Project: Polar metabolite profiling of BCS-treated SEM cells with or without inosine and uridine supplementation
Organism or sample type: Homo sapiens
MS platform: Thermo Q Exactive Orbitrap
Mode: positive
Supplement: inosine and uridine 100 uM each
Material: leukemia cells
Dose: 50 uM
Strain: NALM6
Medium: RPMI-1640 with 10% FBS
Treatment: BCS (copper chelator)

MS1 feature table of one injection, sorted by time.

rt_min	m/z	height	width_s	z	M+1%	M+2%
3.28	726.536	1.8e5	15	-	-	-
3.28	128.070	1.8e5	39	-	-	-
3.30	198.087	7.4e5	40	-	-	-
3.30	150.055	3.7e5	21	-	-	-
3.30	786.518	1.9e5	21	-	-	-
3.30	716.521	1.8e5	20	-	-	-
3.30	825.487	1.6e5	8	-	-	-
3.30	72.050	1.6e5	57	-	-	-
3.30	227.066	1.4e5	17	-	-	-
3.30	90.547	1.3e5	11	-	-	-
3.31	152.070	9.2e5	17	-	-	-
3.31	344.116	3.3e5	30	-	-	-
3.31	449.980	3.1e5	10	-	-	-
3.31	843.945	3.0e5	44	-	-	-
3.31	229.064	2.7e5	20	-	-	-
3.31	290.086	1.5e5	15	-	-	-
3.31	787.663	1.4e5	18	-	-	-
3.33	213.087	6.5e5	45	-	-	-
3.33	171.076	2.3e5	36	-	-	-
3.33	359.108	2.1e5	11	-	-	-
3.33	116.070	1.8e5	25	-	-	-
3.33	487.299	1.3e5	14	-	-	-
3.35	134.060	1.9e5	13	-	-	-
3.35	808.520	1.9e5	10	-	-	-
3.35	698.456	1.8e5	11	-	-	-
3.35	159.113	1.6e5	62	-	-	-
3.35	118.065	1.3e5	5	-	-	-
3.37	215.139	2.7e5	37	-	-	-
3.37	180.065	1.6e5	23	-	-	-
3.37	150.027	1.6e5	13	-	-	-
3.37	150.128	1.3e5	9	-	-	-
3.41	294.154	4.5e5	84	-	-	-
3.41	764.492	2.7e5	10	-	-	-
3.41	312.114	1.9e5	51	-	-	-
3.41	742.485	1.8e5	14	-	-	-
3.41	749.528	1.6e5	8	-	-	-
3.41	101.071	1.5e5	22	-	-	-
3.43	841.947	1.0e6	41	1	40	-
3.43	520.508	1.9e5	16	-	-	-
3.45	131.034	7.1e5	13	-	-	-
3.45	874.569	2.1e5	6	-	-	-
3.45	852.044	2.0e5	15	-	-	-
3.45	690.540	1.8e5	13	-	-	-
3.47	235.007	5.7e5	13	-	-	-
3.47	168.065	5.4e5	22	-	-	-
3.47	477.309	1.6e5	18	-	-	-
3.47	234.011	1.4e5	8	-	-	-
3.49	186.076	5.9e5	20	-	-	-
3.49	332.330	4.3e5	29	-	-	-
3.49	218.138	2.9e5	15	-	-	-
3.49	126.055	1.8e5	22	-	-	-
3.49	95.060	1.8e5	20	-	-	-
3.49	371.314	1.6e5	6	-	-	-
3.49	702.538	1.3e5	8	-	-	-
3.51	241.154	7.7e5	23	-	-	-
3.51	845.437	1.9e5	37	-	-	-
3.51	166.097	1.7e5	20	-	-	-
3.51	874.058	1.5e5	6	-	-	-
3.51	328.139	1.4e5	16	-	-	-
3.51	213.098	1.4e5	32	-	-	-
3.51	164.055	1.4e5	10	-	-	-
3.53	304.299	6.8e5	29	1	22	-
3.53	445.728	2.3e5	21	-	-	-
3.53	804.486	2.2e5	14	2	55	-
3.53	368.264	1.5e5	17	-	-	-
3.53	123.080	1.4e5	32	-	-	-
3.54	355.220	1.4e5	10	-	-	-
3.56	230.066	3.6e5	20	-	-	-
3.56	215.066	3.1e5	39	-	-	-
3.56	276.144	2.5e5	41	-	-	-
3.56	665.465	1.3e5	15	-	-	-
3.56	297.134	1.2e5	13	-	-	-
3.56	102.091	1.1e5	17	-	-	-
3.58	844.434	3.3e5	92	-	-	-
3.58	261.130	1.4e5	25	-	-	-
3.58	330.336	1.1e5	11	-	-	-
3.58	614.483	9.6e4	10	-	-	-
3.60	127.086	6.6e5	18	-	-	-
3.60	156.065	3.0e5	55	-	-	-
3.60	155.045	2.1e5	24	-	-	-
3.60	413.952	1.7e5	16	-	-	-
3.60	214.090	1.3e5	30	-	-	-
3.60	90.547	1.3e5	13	-	-	-
3.62	414.051	2.1e5	20	-	-	-
3.64	232.081	4.0e5	18	-	-	-
3.64	607.372	1.7e5	5	-	-	-
3.64	708.487	1.6e5	45	-	-	-
3.64	328.109	1.3e5	14	-	-	-
3.66	172.060	8.7e5	17	-	-	-
3.66	229.154	3.5e5	18	-	-	-
3.66	797.586	1.5e5	18	-	-	-
3.66	395.994	1.3e5	9	-	-	-
3.68	215.103	1.8e5	20	-	-	-
3.68	146.117	1.7e5	24	-	-	-
3.68	818.604	1.6e5	11	-	-	-
3.68	87.510	1.4e5	5	-	-	-
3.68	721.591	1.4e5	24	-	-	-
3.68	139.050	1.3e5	37	-	-	-
3.68	157.097	1.3e5	21	-	-	-
3.68	158.096	1.2e5	32	-	-	-
